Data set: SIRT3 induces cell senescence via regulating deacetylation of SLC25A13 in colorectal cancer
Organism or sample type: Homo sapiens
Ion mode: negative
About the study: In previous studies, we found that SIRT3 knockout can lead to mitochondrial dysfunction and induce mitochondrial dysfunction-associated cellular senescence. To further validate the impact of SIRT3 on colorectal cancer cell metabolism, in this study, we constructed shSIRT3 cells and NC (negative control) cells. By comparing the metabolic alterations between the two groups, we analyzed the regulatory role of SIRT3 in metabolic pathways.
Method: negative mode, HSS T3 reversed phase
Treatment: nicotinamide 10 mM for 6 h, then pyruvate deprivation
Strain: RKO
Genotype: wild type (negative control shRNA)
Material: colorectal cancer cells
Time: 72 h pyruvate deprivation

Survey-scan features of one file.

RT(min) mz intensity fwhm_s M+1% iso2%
3.82 105.0174 5.8e5 71 - -
3.82 574.1278 1.9e5 14 - -
3.82 635.0625 1.6e5 18 - -
3.84 664.0536 4.1e5 19 56 -
3.84 391.1341 2.2e5 20 - -
3.84 322.0699 1.6e5 16 - -
3.86 633.1240 1.0e6 21 25 13
3.87 134.0453 1.8e6 8 - -
3.87 90.0258 1.2e6 7 - -
3.87 306.0744 3.7e5 21 - -
3.87 338.0651 2.6e5 18 - -
3.87 219.0496 1.9e5 8 - -
3.89 148.0610 2.5e5 12 - -
3.89 341.0282 1.9e5 20 - -
3.91 329.0195 2.0e5 17 - -
3.92 96.8354 3.2e5 8 - -
3.92 198.8067 2.0e5 14 - -
3.92 94.0279 1.7e5 89 - -
3.94 121.0276 1.8e6 21 - -
3.94 117.0174 1.7e6 11 - -
3.94 127.0130 1.6e6 66 - -
3.94 133.0487 1.0e6 22 - -
3.94 88.0021 8.3e5 152 - -
3.94 344.9859 3.6e5 17 - -
3.94 119.0330 3.6e5 52 - -
3.94 289.0829 2.5e5 10 - -
3.94 301.0194 2.0e5 15 - -
3.96 200.0549 8.7e5 25 - -
3.96 424.5664 4.8e5 17 - -
3.96 331.0769 2.4e5 15 - -
3.96 334.0959 1.9e5 16 - -
3.96 408.8989 1.7e5 12 - -
3.96 242.9372 1.6e5 18 - -
3.97 103.0381 6.5e5 36 - -
3.97 357.0537 6.0e5 15 20 -
3.97 742.0650 5.5e5 47 30 -
3.97 388.9868 4.3e5 17 - -
3.97 332.9568 1.9e5 17 - -
3.97 242.9410 1.7e5 21 - -
3.97 135.0487 1.6e5 7 - -
3.97 487.1300 1.5e5 9 - -
3.99 244.0581 5.0e5 23 - -
3.99 275.0508 5.0e5 23 - -
3.99 371.9195 2.5e5 23 - -
3.99 401.9066 2.5e5 17 - -
3.99 153.0286 2.1e5 32 - -
3.99 82.0279 2.1e5 19 - -
3.99 367.0613 2.1e5 11 - -
4.01 333.0926 1.1e6 21 - -
4.01 342.9854 7.5e5 21 - -
4.01 259.0559 7.5e5 21 - -
4.01 540.0408 7.5e5 13 27 -
4.01 152.0334 6.0e5 28 - -
4.01 305.0612 5.2e5 14 - -
4.01 140.0334 5.1e5 26 - -
4.01 406.9023 3.7e5 20 - -
4.01 404.9731 3.7e5 27 - -
4.01 383.0564 3.6e5 11 - -
4.01 546.6009 3.3e5 14 48 -
4.01 277.0665 3.1e5 22 - -
4.01 319.0768 2.6e5 25 - -
4.01 377.1185 2.4e5 14 - -
4.01 372.1046 2.3e5 31 - -
4.01 191.9446 2.0e5 90 - -
4.02 110.0228 1.4e6 22 6 -
4.02 377.9542 1.0e6 27 - -
4.02 383.9887 7.1e5 18 26 32
4.02 404.9053 4.4e5 20 - -
4.02 379.9512 3.5e5 20 - -
4.02 134.8632 2.2e5 17 - -
4.02 576.0174 2.2e5 13 - -
4.02 390.9914 1.8e5 14 - -
4.02 365.9299 1.8e5 16 - -
4.02 425.0685 1.6e5 17 - -
4.04 407.8958 1.1e6 24 - -
4.04 243.0480 5.2e5 22 - -
4.04 243.0505 4.5e5 22 - -
4.04 379.0354 3.1e5 24 - -
4.04 289.0497 3.0e5 20 - -
4.04 394.9443 2.8e5 20 - -
4.04 96.8366 1.9e5 4 - -
4.06 455.9701 2.9e5 30 - -
4.06 275.0876 1.6e5 16 - -
4.09 336.0857 2.4e5 19 - -
4.09 164.9255 1.8e5 70 - -
4.14 320.0609 1.1e6 19 13 -
4.14 302.0505 2.5e5 17 - -
4.14 236.9285 2.3e5 93 - -
4.16 134.0453 1.8e6 26 - -
4.17 96.9582 9.2e5 6 - -
4.17 209.8322 6.5e5 67 - -
4.19 117.0174 1.9e6 79 - -
4.19 129.0174 1.0e6 40 - -
4.19 90.0258 9.5e5 29 - -
4.21 101.0225 1.9e6 41 - -
4.21 131.0331 8.6e5 23 7 -
4.21 105.0174 5.6e5 81 - -
4.24 122.8922 4.3e5 70 - -
4.24 312.0477 1.5e5 44 - -
4.26 122.0228 1.1e6 8 - -
4.29 207.8352 2.0e6 65 - -
4.29 227.8930 3.1e5 89 - -
4.31 199.8978 2.2e5 73 - -
4.32 103.9183 6.0e5 107 - -
4.32 197.9007 5.9e5 88 - -
4.34 205.8381 2.0e6 62 - -
4.34 157.8611 3.7e5 70 - -
4.34 123.9445 3.3e5 119 - -
4.34 180.8979 2.1e5 109 - -
4.36 121.0276 1.8e6 25 - -
4.36 303.0820 5.4e5 16 14 -
4.36 159.8582 2.1e5 63 - -
4.36 89.0195 1.7e5 15 - -
4.36 233.9454 1.6e5 79 - -
4.37 164.0560 1.4e6 13 7 -
4.39 187.8718 3.0e5 68 - -
4.39 205.9342 2.9e5 95 - -
4.42 96.9582 8.9e5 13 - -
4.42 217.8640 7.4e5 68 - -
4.42 135.0293 5.7e5 211 - -
4.42 99.0432 2.5e5 116 - -
4.44 146.0440 4.3e5 36 - -
4.46 91.0018 1.1e6 30 - -
4.46 122.0228 1.1e6 9 - -
4.46 88.0021 6.5e5 119 - -
4.46 129.0538 6.2e5 28 - -
4.48 190.0704 1.7e6 28 - -
4.51 134.0453 1.7e6 11 - -
4.51 89.0194 1.7e5 4 - -
4.53 162.0471 1.7e5 27 - -
4.53 191.0737 1.6e5 18 - -
4.54 101.0225 1.9e6 13 - -
4.58 215.8670 1.1e6 68 - -
4.58 225.8958 9.5e5 88 - -
4.58 129.0174 8.0e5 9 - -
4.58 137.0225 6.3e5 261 - -
4.59 257.0767 2.9e5 24 - -
4.59 189.8689 1.9e5 68 - -
4.61 318.0751 8.4e5 12 15 -
4.61 131.0331 6.9e5 7 - -
4.66 124.8893 1.6e5 67 - -
4.68 96.9582 8.5e5 9 - -
4.68 129.0174 7.0e5 4 - -
4.68 260.0222 4.2e5 31 - -
4.68 243.8981 2.7e5 66 - -
4.68 178.9760 2.5e5 119 - -
4.68 232.8573 1.9e5 64 - -
4.73 129.0174 8.2e5 13 - -
4.73 96.8356 1.7e5 6 - -
4.76 134.0453 1.7e6 9 - -
4.76 145.0487 6.5e5 27 - -
4.76 119.0331 3.6e5 12 - -
4.76 189.9299 1.8e5 117 - -
4.78 101.0225 2.0e6 8 - -
4.78 214.8784 3.1e5 77 - -
4.78 88.9877 3.0e5 4 - -
4.79 346.0542 8.2e5 67 - -
4.83 96.9582 8.4e5 7 - -
4.83 91.0018 6.4e5 19 - -
4.83 219.0760 1.8e5 21 - -
4.84 101.0225 1.7e6 4 - -
4.84 125.0337 6.6e5 25 - -
4.89 103.9183 6.0e5 13 - -
4.91 96.9582 8.4e5 17 - -
4.93 101.0225 1.8e6 7 - -
4.93 134.0453 1.7e6 11 - -
4.93 122.0228 1.1e6 8 - -
4.93 236.0775 2.2e5 17 - -
4.93 218.0655 2.1e5 20 - -
4.94 231.9303 1.7e6 290 - -
4.94 145.0487 5.8e5 26 9 -
4.94 103.9183 5.7e5 12 - -
4.94 242.8861 2.0e5 70 - -
5.01 119.0331 3.5e5 21 - -
5.03 224.8254 4.2e5 112 - -
5.03 89.0196 1.7e5 37 - -
5.05 226.8225 1.5e5 84 - -
5.06 122.0228 9.7e5 4 - -
5.06 292.1389 2.1e5 33 - -
5.11 134.0453 1.7e6 12 - -
5.11 127.0130 1.3e6 27 - -
5.11 175.0230 1.6e5 28 - -
5.13 122.0228 1.1e6 5 - -
5.15 360.1397 1.9e5 16 - -
5.16 129.0174 7.2e5 8 - -
5.16 540.0514 3.0e5 18 - -
5.18 96.9582 7.7e5 4 - -
5.20 662.0992 7.2e5 23 27 -
5.20 360.0699 1.5e5 31 - -
5.22 122.0228 9.6e5 8 - -
5.22 103.9183 5.6e5 17 - -
5.23 96.8359 1.8e5 6 - -
5.25 119.0330 2.8e5 7 - -
5.27 116.9266 8.6e5 62 - -
5.30 145.0487 4.9e5 7 11 -
5.30 131.0694 2.3e5 332 - -
5.32 134.0453 1.7e6 9 - -
5.37 214.0706 1.9e5 19 - -
5.38 129.0174 8.8e5 16 - -
5.42 96.9677 1.9e6 5 - -
